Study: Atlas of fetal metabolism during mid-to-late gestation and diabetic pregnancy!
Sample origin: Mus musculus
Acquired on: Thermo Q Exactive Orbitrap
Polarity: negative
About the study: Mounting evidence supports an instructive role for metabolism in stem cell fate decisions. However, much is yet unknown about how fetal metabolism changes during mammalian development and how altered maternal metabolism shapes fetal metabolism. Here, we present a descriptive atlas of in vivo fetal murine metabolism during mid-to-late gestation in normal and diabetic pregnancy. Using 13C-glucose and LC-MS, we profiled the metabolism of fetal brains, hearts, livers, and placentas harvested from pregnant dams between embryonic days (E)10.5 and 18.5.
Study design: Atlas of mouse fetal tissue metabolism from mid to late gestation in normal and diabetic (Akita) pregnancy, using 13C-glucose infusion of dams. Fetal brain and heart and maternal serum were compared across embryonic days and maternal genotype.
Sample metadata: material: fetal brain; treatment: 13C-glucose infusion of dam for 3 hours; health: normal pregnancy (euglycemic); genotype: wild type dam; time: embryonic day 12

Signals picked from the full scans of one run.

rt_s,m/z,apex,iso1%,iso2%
1374,148.9510,2.1e4,-,-
1374,299.2582,1.7e4,-,-
1374,428.8718,1.6e4,-,-
1374,313.9298,1.4e4,-,-
1377,154.9458,1.5e5,-,-
1377,490.8721,1.1e5,11,75
1377,297.1519,9.2e4,18,-
1377,488.8753,5.2e4,-,-
1377,485.1320,4.3e4,-,-
1377,499.1477,3.9e4,-,-
1377,265.1471,3.9e4,-,-
1377,494.8664,3.8e4,-,-
1377,208.9334,3.7e4,-,-
1377,272.8824,3.7e4,-,-
1377,194.9388,3.5e4,-,-
1377,310.9011,3.2e4,-,-
1377,388.8905,1.8e4,-,-
1377,292.8905,1.8e4,-,-
1377,248.1646,1.7e4,-,-
1377,276.1958,1.6e4,-,-
1377,471.1163,1.6e4,-,-
1377,430.8697,1.6e4,-,-
1377,155.9455,1.6e4,-,-
1377,236.1646,1.5e4,-,-
1377,156.9536,1.4e4,-,-
1380,182.9543,9.1e4,-,-
1380,235.1805,9.0e4,17,-
1380,189.1303,6.2e4,-,-
1380,235.9524,6.0e4,-,-
1380,226.1799,3.8e4,-,-
1380,484.8778,2.6e4,-,-
1380,207.0107,2.4e4,-,-
1380,160.0752,2.3e4,-,-
1380,133.0643,2.0e4,-,-
1380,165.0393,1.6e4,-,-
1380,195.1016,1.5e4,-,-
1380,210.9304,1.4e4,-,-
1384,248.9722,4.5e4,-,-
1384,205.1584,4.0e4,-,-
1384,247.1806,3.2e4,-,-
1384,158.9101,2.8e4,-,-
1384,184.9511,2.8e4,-,-
1384,105.9344,2.5e4,-,-
1384,167.1175,1.7e4,-,-
1384,329.2870,1.4e4,-,-
1387,191.0183,9.4e4,-,-
1387,114.9347,5.1e4,-,-
1387,185.0263,3.3e4,-,-
1387,95.0036,3.0e4,-,-
1387,116.9329,2.6e4,-,-
1387,160.9100,2.4e4,-,-
1387,192.0214,2.4e4,-,-
1387,123.9005,2.2e4,-,-
1387,233.1900,2.0e4,-,-
1387,166.1095,2.0e4,-,-
1387,163.1112,1.9e4,-,-
1387,193.0249,1.9e4,-,-
1387,186.5166,1.8e4,-,-
1390,183.0291,9.1e4,-,-
1390,411.0882,6.7e4,22,-
1390,343.0621,4.1e4,-,-
1390,358.8791,2.8e4,-,-
1390,96.9833,2.4e4,-,-
1390,182.9267,1.9e4,-,-
1394,137.9389,2.5e5,-,-
1394,182.9558,8.7e4,-,-
1394,120.0439,2.7e4,-,-
1394,94.9760,2.0e4,-,-
1397,139.0055,4.0e4,-,-
1397,94.9884,2.7e4,-,-
1397,166.0751,1.8e4,-,-
1397,200.9105,1.6e4,-,-
1401,182.8961,1.0e5,-,-
1401,184.9682,1.9e4,-,-
1404,182.9799,2.6e4,-,-
1408,182.9380,8.6e4,-,-
1408,184.9887,3.7e4,-,-
1412,96.9759,9.1e4,-,-
1412,124.0058,1.8e4,-,-
1415,182.9350,1.3e5,-,-
1415,184.9367,6.1e4,-,-
1415,184.9325,3.7e4,-,-
1415,94.9687,3.5e4,-,-
1415,186.9321,2.3e4,-,-
1419,336.8972,7.5e4,26,-
1419,335.9009,2.0e4,-,-
1419,132.0287,1.5e4,-,-
1422,398.0195,1.8e4,-,-
1426,275.9342,2.9e4,-,-
1426,79.9554,2.2e4,-,-
1426,141.9362,1.4e4,-,-
1430,396.0242,4.4e4,-,-
1430,260.9172,1.9e4,-,-
1433,277.9303,2.3e4,-,-
1437,109.9404,1.9e4,-,-
1441,79.9554,2.5e4,-,-
1441,77.0130,1.5e4,-,-
1444,94.9892,3.1e4,-,-
1444,301.9305,1.5e4,-,-
1448,182.8980,8.7e4,-,-
1448,184.9865,4.1e4,-,-
1448,166.0603,1.6e4,-,-
1448,374.0424,1.4e4,-,-
1451,440.8706,2.3e4,-,-
1455,136.9469,3.0e4,-,-
1455,167.0523,2.3e4,-,-
1462,182.8962,9.3e4,-,-
1462,182.9760,2.1e4,-,-
1462,165.9961,1.9e4,-,-
1466,380.9041,4.0e4,-,-
1466,109.0028,1.7e4,-,-
1466,480.8628,1.5e4,-,-
1466,216.9637,1.5e4,-,-
1470,182.9552,9.3e4,-,-
1470,184.9515,3.1e4,-,-
1470,94.9697,2.3e4,-,-
1470,184.9683,2.0e4,-,-
1470,439.8740,1.4e4,-,-
1473,182.9378,1.0e5,-,-
1473,184.9883,3.4e4,-,-
1473,182.9459,2.6e4,-,-
1473,379.9076,2.2e4,-,-
1473,94.9544,1.9e4,-,-
1473,166.0775,1.9e4,-,-
1480,95.0037,2.5e4,-,-
1480,94.9822,1.4e4,-,-
1484,184.9514,3.0e4,-,-
1484,166.0307,2.3e4,-,-
1484,167.0522,1.4e4,-,-
1487,184.9366,3.8e4,-,-
1491,182.8985,6.7e4,-,-
1491,77.0129,1.9e4,-,-
1491,424.9109,1.5e4,-,-
1495,182.9348,1.2e5,-,-
1495,184.9860,3.9e4,-,-
1495,184.9314,3.8e4,-,-
1495,182.9961,3.1e4,-,-
1495,166.0754,2.6e4,-,-
1495,166.0285,2.5e4,-,-
1495,166.0453,1.8e4,-,-
1502,182.9804,2.9e4,-,-
1502,184.8914,2.4e4,-,-
1505,183.0273,1.3e5,-,-
1505,182.8957,9.7e4,-,-
1509,182.9378,9.8e4,-,-
1513,182.9876,1.0e5,-,-
1513,182.9553,9.0e4,-,-
1513,94.9685,2.0e4,-,-
1513,183.0012,1.3e4,-,-
1516,100.9841,2.4e5,-,-
1516,183.0296,7.5e4,-,-
1520,167.0522,1.9e4,-,-
1530,77.0130,1.9e4,-,-
1538,182.9551,9.5e4,-,-
1541,184.9518,2.8e4,-,-
1541,166.0458,1.8e4,-,-
1545,109.0027,1.6e4,-,-
1552,182.8973,8.6e4,-,-
1552,167.0519,1.7e4,-,-
1563,183.0275,1.2e5,-,-
1563,185.0255,3.9e4,-,-
1563,166.0469,1.6e4,-,-
1566,184.9867,4.0e4,-,-
1566,166.1087,2.7e4,-,-
1570,182.9892,1.1e5,-,-
1570,79.9555,3.0e4,-,-
1570,182.9792,2.4e4,-,-
1570,182.9445,1.9e4,-,-
1570,166.0317,1.7e4,-,-
1573,182.8960,1.1e5,-,-
1573,166.0602,1.8e4,-,-
1577,165.9956,2.3e4,-,-
1580,182.9347,1.2e5,-,-
1580,182.9919,8.3e4,-,-
1580,94.9693,1.7e4,-,-
1584,166.0776,2.4e4,-,-
1587,182.9821,2.2e4,-,-
1587,167.0522,2.1e4,-,-
1594,182.8979,1.2e5,-,-
1594,184.8926,3.6e4,-,-
1594,165.9975,2.5e4,-,-
1594,94.9545,1.6e4,-,-
1598,182.9957,2.9e4,-,-
1612,106.0395,2.9e4,-,-
1612,166.0600,1.8e4,-,-
1626,182.9375,1.0e5,-,-
1630,167.0521,1.9e4,-,-
1633,106.9421,4.3e4,-,-
1633,184.8917,3.4e4,-,-
1637,182.9785,2.5e4,-,-
1644,182.8962,1.0e5,-,-
1644,182.9545,8.9e4,-,-
1644,165.9953,2.4e4,-,-
1651,183.0283,1.0e5,-,-
1651,182.9259,1.3e4,-,-
1654,167.0521,1.8e4,-,-
1658,166.1091,2.6e4,-,-
